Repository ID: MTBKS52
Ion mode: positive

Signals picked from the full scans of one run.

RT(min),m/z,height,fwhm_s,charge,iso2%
10.82,184.991,2.9e1,13,-,-
10.85,139.989,3.5e1,9,-,-
10.87,1016.543,1.8e1,8,-,-
10.87,241.890,1.5e1,4,-,-
10.89,182.981,2.0e1,4,-,-
10.89,111.988,1.6e1,6,-,-
10.91,141.965,3.7e1,3,-,-
10.92,113.018,1.5e1,6,-,-
10.93,143.966,2.7e1,18,-,-
10.93,186.964,4.2e1,10,-,-
10.93,595.295,3.0e1,6,-,-
10.93,111.986,1.7e1,5,-,-
10.95,578.296,2.4e1,4,-,-
10.97,139.993,2.7e1,5,-,-
10.98,331.136,1.5e1,4,-,-
10.98,184.990,2.1e1,3,-,-
10.99,1016.535,2.4e1,5,-,-
10.99,101.072,1.5e1,5,-,-
11.00,112.521,1.4e1,10,-,-
11.02,141.965,4.4e1,5,-,-
11.02,128.959,2.9e1,4,-,-
11.03,360.260,2.0e1,8,-,-
11.04,139.993,2.4e1,5,-,-
11.04,141.002,1.5e1,4,-,-
11.05,241.890,1.6e1,5,-,-
11.06,111.985,2.3e1,5,-,-
11.07,184.993,1.5e1,3,-,-
11.08,505.262,6.1e1,5,-,-
11.08,558.168,2.4e1,6,-,-
11.09,487.253,5.5e1,8,1,-
11.09,182.966,1.6e1,6,-,-
11.10,141.970,4.3e1,3,-,-
11.11,186.964,4.3e1,5,-,-
11.13,494.325,2.1e1,12,-,-
11.14,130.971,2.9e1,21,-,-
11.15,140.999,1.5e1,7,-,-
11.16,158.008,2.4e1,17,-,-
11.19,291.202,5.8e1,10,-,-
11.20,505.265,5.4e1,5,-,-
11.20,111.522,2.3e1,28,-,-
11.20,469.242,1.7e1,3,-,-
11.20,128.955,3.0e1,19,-,-
11.20,558.170,2.5e1,2,-,-
11.21,143.967,2.1e1,5,-,-
11.23,561.284,2.9e1,6,-,-
11.23,527.256,2.0e1,4,-,-
11.24,186.963,3.8e1,6,-,-
11.24,287.634,1.9e1,9,-,-
11.24,619.264,1.5e1,4,-,-
11.25,141.966,5.0e1,11,-,-
11.25,561.268,2.1e1,4,-,-
11.25,115.967,2.0e1,9,-,-
11.26,139.991,3.5e1,24,-,-
11.26,632.210,2.7e1,4,-,-
11.27,635.200,3.3e1,6,-,-
11.27,596.322,2.0e1,10,-,-
11.27,412.213,2.0e1,5,-,-
11.28,184.990,2.6e1,6,-,-
11.29,633.202,3.0e1,9,-,-
11.29,542.326,1.6e1,7,-,-
11.31,440.281,1.6e1,6,-,-
11.31,569.243,2.5e1,7,1,-
11.31,154.992,1.7e1,3,-,-
11.32,261.228,4.7e1,7,-,-
11.32,452.251,3.7e1,5,-,-
11.32,241.893,1.5e1,8,-,-
11.33,568.243,2.6e1,7,-,-
11.33,263.241,2.4e1,3,-,-
11.33,286.127,1.6e1,5,-,-
11.33,287.134,1.5e1,5,-,-
11.35,515.323,1.5e1,6,-,-
11.36,482.332,3.9e1,4,-,-
11.36,143.964,2.5e1,9,-,-
11.36,696.433,2.4e1,6,-,-
11.37,523.289,4.3e1,6,-,-
11.37,580.297,3.2e1,8,-,-
11.37,538.313,2.4e1,4,-,-
11.37,115.967,2.0e1,8,-,-
11.39,498.320,2.1e1,7,-,-
11.40,482.322,3.9e1,6,-,-
11.40,355.285,2.8e1,6,-,-
11.41,560.189,3.6e1,4,-,-
11.41,528.255,2.8e1,5,-,-
11.41,155.009,2.4e1,4,-,-
11.42,561.182,6.6e1,10,-,-
11.42,558.176,5.7e1,10,-,-
11.42,532.352,4.9e1,4,-,-
11.42,701.377,3.9e1,3,-,-
11.42,354.276,3.5e1,4,-,-
11.42,241.199,3.1e1,10,-,-
11.42,1065.447,2.2e1,10,-,-
11.42,1012.529,1.8e1,4,-,-
11.42,247.064,1.7e1,6,-,-
11.42,337.276,4.3e1,10,-,-
11.42,413.216,2.3e1,5,-,-
11.42,508.276,1.5e1,5,-,-
11.43,392.185,2.4e1,4,-,-
11.43,1063.446,2.2e1,5,-,-
11.44,337.280,4.4e1,22,-,-
11.44,506.266,3.9e1,5,-,-
11.44,1062.441,1.6e1,7,-,-
11.44,281.093,1.5e1,8,-,-
11.45,507.272,5.6e1,6,-,-
11.45,1064.425,1.6e1,7,-,-
11.46,275.206,2.4e1,3,-,-
11.47,489.265,5.5e1,8,-,-
11.47,1010.529,3.0e1,5,-,-
11.47,410.200,2.6e1,8,-,-
11.48,955.591,3.6e1,8,1,-
11.48,1026.580,2.8e1,6,1,-
11.48,490.278,2.3e1,5,-,-
11.48,112.518,2.0e1,5,-,-
11.48,507.278,4.3e1,9,-,-
11.48,548.811,2.0e1,4,2,-
11.48,533.232,1.6e1,4,-,-
11.49,561.192,4.6e1,4,-,-
11.49,141.959,2.2e1,6,-,-
11.49,1080.517,1.4e1,4,1,-
11.50,1039.694,5.0e1,4,-,-
11.50,287.632,4.1e1,11,2,-
11.50,288.633,3.9e1,10,-,-
11.50,560.184,2.4e1,7,-,-
11.50,526.279,2.3e1,7,-,-
11.50,469.123,2.0e1,7,-,-
11.51,1024.596,6.7e1,6,1,-
11.51,997.635,6.0e1,8,1,25
11.51,412.214,5.5e1,9,-,-
11.51,1039.677,5.1e1,7,-,-
11.51,632.202,2.5e1,6,-,-
11.51,1012.523,2.3e1,6,-,-
11.52,1009.512,4.7e1,4,-,-
11.52,635.214,4.4e1,7,1,-
11.52,637.201,2.4e1,4,1,-
11.52,115.971,1.7e1,3,-,-
11.53,548.302,3.7e1,5,-,-
11.53,539.757,3.1e1,9,-,-
11.53,528.251,2.5e1,5,-,-
11.53,1056.646,5.1e1,6,-,-
11.53,596.307,2.4e1,5,-,-
11.53,111.520,1.9e1,6,-,-
11.54,580.299,6.1e1,7,-,-
11.54,1077.519,2.9e1,3,1,-
11.54,577.227,1.5e1,5,-,-
11.55,1075.500,4.3e1,4,-,-
11.55,1073.524,2.6e1,4,-,-
11.55,573.241,2.3e1,6,-,-
11.55,547.791,2.0e1,7,-,-
11.56,553.279,4.4e1,4,-,-
11.56,471.242,3.8e1,7,-,-
11.56,637.214,2.4e1,3,-,-
11.56,1073.501,2.4e1,5,-,-
11.57,569.245,5.6e1,5,-,-
11.57,336.267,5.1e1,16,-,-
11.57,542.777,2.9e1,5,-,-
11.57,1082.556,2.3e1,10,-,-
11.57,453.248,2.1e1,10,-,-
11.57,413.215,2.0e1,4,-,-
11.57,130.974,1.6e1,2,-,-
11.58,406.183,2.6e1,7,-,-
11.58,431.207,2.0e1,4,-,-
11.58,803.458,1.8e1,3,-,-
11.58,407.201,1.8e1,4,-,-
11.59,544.281,6.2e1,6,1,-
11.59,546.789,5.6e1,6,-,-
11.59,596.324,2.9e1,5,-,-
11.59,288.637,2.5e1,4,-,-
11.59,620.265,2.1e1,5,-,-
11.59,1085.564,1.8e1,3,-,-
11.59,545.793,6.2e1,6,-,-
11.59,571.241,4.7e1,4,-,-
11.59,262.229,3.8e1,6,-,-
11.59,141.963,2.9e1,13,-,-
11.59,453.257,2.6e1,5,-,-
11.59,576.259,2.0e1,5,-,-
11.60,515.329,6.2e1,10,1,-
11.60,569.239,5.7e1,7,-,-
11.60,287.126,2.6e1,8,-,-
11.61,633.207,3.3e1,7,-,-
11.61,570.258,2.4e1,7,-,-
11.61,405.275,1.4e1,7,-,-
11.62,598.312,1.9e1,6,-,-
11.62,800.435,1.9e1,6,2,-
11.62,1083.544,1.6e1,7,-,-
11.63,635.215,4.7e1,5,-,-
11.63,498.325,3.8e1,8,-,-
11.63,286.125,3.5e1,7,-,-
11.63,309.215,3.5e1,7,-,-
11.63,511.266,3.3e1,5,-,-
11.63,542.784,2.9e1,7,-,-
11.63,610.248,2.4e1,10,-,-
11.64,597.318,5.2e1,5,-,-
11.64,637.206,2.4e1,5,-,-
11.64,309.032,2.2e1,6,-,-
11.64,571.250,4.4e1,8,-,-
11.64,633.195,3.3e1,6,-,-
11.65,186.965,3.3e1,8,-,-
11.65,141.989,1.7e1,4,-,-
11.66,569.247,4.8e1,5,-,-
11.66,601.259,1.9e1,4,-,-
11.66,545.262,1.9e1,4,-,-
